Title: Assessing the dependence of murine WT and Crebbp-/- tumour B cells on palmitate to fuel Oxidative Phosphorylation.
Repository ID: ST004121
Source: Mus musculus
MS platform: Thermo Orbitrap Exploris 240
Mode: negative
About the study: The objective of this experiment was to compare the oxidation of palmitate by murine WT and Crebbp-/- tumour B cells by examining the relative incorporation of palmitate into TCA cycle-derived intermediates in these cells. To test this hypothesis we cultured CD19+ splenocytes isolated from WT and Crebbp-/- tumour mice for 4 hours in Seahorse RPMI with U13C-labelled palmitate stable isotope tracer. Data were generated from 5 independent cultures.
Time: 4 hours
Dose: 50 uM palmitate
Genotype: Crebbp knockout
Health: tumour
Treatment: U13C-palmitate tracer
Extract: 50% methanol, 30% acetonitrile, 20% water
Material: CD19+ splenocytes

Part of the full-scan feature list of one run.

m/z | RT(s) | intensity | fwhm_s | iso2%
282.888 | 934 | 5.3e4 | 12 | -
848.551 | 934 | 4.9e4 | 10 | -
161.958 | 934 | 4.9e4 | 10 | -
522.728 | 934 | 4.4e4 | 17 | -
645.697 | 934 | 3.9e4 | 12 | -
495.763 | 934 | 3.8e4 | 5 | -
74.968 | 935 | 1.6e5 | 13 | -
322.842 | 935 | 7.3e4 | 12 | -
604.674 | 935 | 7.0e4 | 15 | -
503.751 | 935 | 6.3e4 | 12 | -
254.872 | 935 | 6.2e4 | 8 | -
604.706 | 935 | 5.2e4 | 12 | -
544.736 | 935 | 5.1e4 | 11 | -
786.615 | 935 | 4.9e4 | 14 | -
808.597 | 935 | 4.8e4 | 16 | -
603.707 | 935 | 4.5e4 | 14 | -
554.728 | 935 | 4.3e4 | 10 | -
726.613 | 935 | 4.1e4 | 14 | -
614.698 | 935 | 4.0e4 | 5 | -
196.906 | 935 | 4.0e4 | 14 | -
480.738 | 936 | 4.5e5 | 15 | -
320.844 | 936 | 3.3e5 | 15 | -
580.694 | 936 | 1.8e5 | 13 | -
216.916 | 936 | 1.5e5 | 9 | -
141.974 | 936 | 1.5e5 | 12 | -
602.676 | 936 | 1.5e5 | 15 | -
130.975 | 936 | 1.0e5 | 14 | -
172.926 | 936 | 9.6e4 | 11 | -
664.677 | 936 | 9.1e4 | 14 | 42
702.633 | 936 | 8.3e4 | 14 | -
422.798 | 936 | 6.3e4 | 13 | -
110.001 | 936 | 6.0e4 | 12 | -
764.632 | 936 | 5.6e4 | 10 | -
802.589 | 936 | 5.6e4 | 11 | -
660.667 | 936 | 5.6e4 | 8 | -
611.694 | 936 | 5.5e4 | 11 | -
561.716 | 936 | 5.2e4 | 8 | -
604.739 | 936 | 5.2e4 | 14 | -
240.857 | 936 | 5.0e4 | 9 | -
177.931 | 936 | 4.8e4 | 6 | -
238.898 | 936 | 4.5e4 | 12 | -
661.672 | 936 | 4.3e4 | 6 | -
570.702 | 936 | 4.3e4 | 9 | -
86.985 | 936 | 4.1e4 | 12 | -
623.685 | 936 | 3.8e4 | 10 | -
804.587 | 936 | 3.7e4 | 11 | -
720.605 | 936 | 3.6e4 | 8 | -
118.958 | 937 | 4.5e5 | 14 | -
420.800 | 937 | 2.1e5 | 13 | -
338.815 | 937 | 1.4e5 | 10 | -
156.914 | 937 | 1.4e5 | 11 | -
400.790 | 937 | 1.3e5 | 18 | -
298.862 | 937 | 1.2e5 | 8 | -
542.738 | 937 | 9.7e4 | 13 | -
260.906 | 937 | 9.5e4 | 9 | -
536.704 | 937 | 8.8e4 | 13 | -
582.692 | 937 | 8.0e4 | 13 | -
172.917 | 937 | 7.4e4 | 39 | -
740.588 | 937 | 7.0e4 | 11 | -
718.607 | 937 | 6.7e4 | 12 | -
862.527 | 937 | 6.3e4 | 13 | -
460.753 | 937 | 6.2e4 | 13 | -
553.729 | 937 | 5.8e4 | 11 | -
824.571 | 937 | 5.6e4 | 13 | -
682.649 | 937 | 5.5e4 | 10 | -
634.624 | 937 | 5.4e4 | 10 | -
266.011 | 937 | 5.2e4 | 40 | -
620.648 | 937 | 5.1e4 | 12 | -
476.727 | 937 | 5.0e4 | 6 | -
864.525 | 937 | 4.4e4 | 11 | -
286.010 | 937 | 4.3e4 | 38 | -
511.738 | 937 | 4.3e4 | 12 | -
560.710 | 937 | 4.1e4 | 11 | -
662.671 | 937 | 4.1e4 | 6 | -
519.725 | 937 | 4.0e4 | 8 | -
156.991 | 937 | 3.8e4 | 13 | -
742.586 | 937 | 3.7e4 | 9 | -
92.022 | 937 | 3.6e4 | 251 | -
292.828 | 938 | 5.4e5 | 10 | -
336.818 | 938 | 4.6e5 | 10 | -
414.766 | 938 | 3.4e5 | 12 | -
374.773 | 938 | 3.1e5 | 9 | -
496.712 | 938 | 2.9e5 | 11 | -
458.756 | 938 | 2.0e5 | 13 | -
436.774 | 938 | 1.9e5 | 10 | -
294.826 | 938 | 1.6e5 | 10 | -
482.735 | 938 | 1.5e5 | 15 | -
596.668 | 938 | 1.4e5 | 9 | -
618.650 | 938 | 1.3e5 | 12 | -
119.002 | 938 | 1.3e5 | 12 | -
498.709 | 938 | 1.2e5 | 10 | -
558.712 | 938 | 1.2e5 | 10 | -
416.764 | 938 | 1.2e5 | 11 | -
520.756 | 938 | 1.1e5 | 10 | -
376.771 | 938 | 1.1e5 | 9 | -
680.650 | 938 | 1.1e5 | 10 | -
430.740 | 938 | 9.8e4 | 11 | -
474.730 | 938 | 9.4e4 | 9 | -
658.668 | 938 | 9.2e4 | 8 | -
512.685 | 938 | 8.4e4 | 9 | -
438.772 | 938 | 8.2e4 | 9 | -
536.730 | 938 | 7.8e4 | 8 | -
598.666 | 938 | 7.5e4 | 10 | -
780.606 | 938 | 6.6e4 | 8 | -
630.672 | 938 | 6.3e4 | 7 | -
620.713 | 938 | 6.2e4 | 9 | -
398.818 | 938 | 5.9e4 | 9 | -
840.544 | 938 | 4.8e4 | 10 | -
569.703 | 938 | 4.7e4 | 10 | -
856.518 | 938 | 4.4e4 | 7 | -
620.680 | 938 | 4.4e4 | 6 | -
551.724 | 938 | 4.4e4 | 9 | -
820.561 | 938 | 4.1e4 | 7 | -
818.562 | 938 | 4.1e4 | 8 | -
578.689 | 938 | 4.0e4 | 7 | -
756.562 | 938 | 3.9e4 | 8 | -
600.703 | 938 | 3.8e4 | 8 | -
210.882 | 938 | 3.7e4 | 11 | -
880.499 | 938 | 3.6e4 | 9 | -
644.692 | 938 | 3.6e4 | 13 | -
574.686 | 938 | 3.6e4 | 7 | -
878.500 | 938 | 5.6e4 | 11 | -
696.624 | 938 | 5.6e4 | 7 | -
514.683 | 938 | 4.9e4 | 8 | -
612.694 | 938 | 4.6e4 | 7 | -
742.650 | 938 | 4.2e4 | 10 | -
562.715 | 938 | 3.7e4 | 12 | -
734.580 | 938 | 3.6e4 | 7 | -
642.695 | 939 | 1.1e5 | 12 | -
704.631 | 939 | 4.3e4 | 11 | -
566.718 | 940 | 7.0e4 | 16 | -
504.782 | 940 | 6.5e4 | 17 | -
522.754 | 940 | 4.5e4 | 12 | -
842.543 | 940 | 4.1e4 | 9 | -
681.649 | 940 | 4.0e4 | 7 | -
116.929 | 944 | 4.1e5 | 5 | -
254.863 | 944 | 4.4e4 | 29 | -
194.908 | 945 | 9.5e4 | 6 | -
488.782 | 947 | 8.5e4 | 12 | -
532.772 | 947 | 6.4e4 | 11 | -
442.772 | 947 | 4.7e4 | 8 | -
676.693 | 947 | 3.6e4 | 8 | -
554.754 | 948 | 6.3e4 | 13 | -
376.801 | 948 | 3.9e4 | 15 | -
366.844 | 949 | 2.7e5 | 16 | -
360.827 | 949 | 5.6e4 | 19 | -
296.856 | 949 | 4.7e4 | 19 | -
432.816 | 950 | 2.1e5 | 15 | -
350.870 | 950 | 1.7e5 | 19 | -
310.878 | 951 | 2.8e5 | 20 | -
416.842 | 951 | 1.0e5 | 19 | -
165.058 | 951 | 7.5e4 | 8 | -
472.808 | 951 | 6.2e4 | 14 | -
282.903 | 951 | 4.9e4 | 19 | -
256.864 | 951 | 4.3e4 | 21 | -
538.780 | 951 | 3.8e4 | 16 | -
402.820 | 951 | 3.7e4 | 16 | -
343.959 | 952 | 4.3e4 | 22 | -
426.798 | 953 | 5.5e4 | 19 | -
246.904 | 953 | 4.5e4 | 28 | -
216.931 | 953 | 4.2e4 | 24 | -
162.960 | 954 | 2.0e5 | 12 | -
409.931 | 954 | 5.2e4 | 19 | -
240.890 | 955 | 7.6e4 | 28 | -
195.906 | 956 | 1.2e5 | 6 | -
118.918 | 956 | 8.7e4 | 5 | -
327.985 | 957 | 8.5e4 | 30 | -
280.882 | 957 | 4.7e4 | 27 | -
262.904 | 957 | 4.7e4 | 28 | -
287.993 | 958 | 5.7e4 | 28 | -
174.918 | 958 | 4.4e4 | 32 | -
238.889 | 959 | 1.0e5 | 29 | -
278.882 | 959 | 7.1e4 | 30 | -
393.957 | 959 | 6.5e4 | 26 | -
188.939 | 960 | 1.2e5 | 80 | -
196.932 | 960 | 4.4e4 | 29 | -
118.051 | 960 | 4.3e4 | 230 | -
194.906 | 961 | 5.2e5 | 5 | -
162.960 | 961 | 2.5e5 | 8 | -
268.924 | 961 | 4.7e4 | 54 | -
433.949 | 961 | 3.8e4 | 19 | -
94.993 | 962 | 3.3e5 | 42 | -
294.904 | 962 | 6.3e4 | 61 | -
344.853 | 962 | 5.9e4 | 25 | -
120.972 | 965 | 5.9e4 | 202 | -
165.058 | 966 | 7.4e4 | 12 | -
410.824 | 966 | 4.2e4 | 23 | -
162.960 | 967 | 2.1e5 | 4 | -
228.932 | 968 | 2.3e5 | 71 | -
334.896 | 968 | 6.1e4 | 45 | -
266.929 | 968 | 3.8e4 | 70 | -
78.959 | 970 | 7.0e4 | 202 | -
195.906 | 972 | 2.0e5 | 4 | -
123.946 | 972 | 1.3e5 | 8 | -
192.911 | 972 | 6.2e4 | 5 | -
272.883 | 972 | 5.5e4 | 7 | -
232.925 | 972 | 4.5e4 | 5 | -
117.929 | 973 | 1.1e5 | 4 | -
114.934 | 973 | 5.9e4 | 5 | -
200.957 | 974 | 5.6e4 | 105 | -
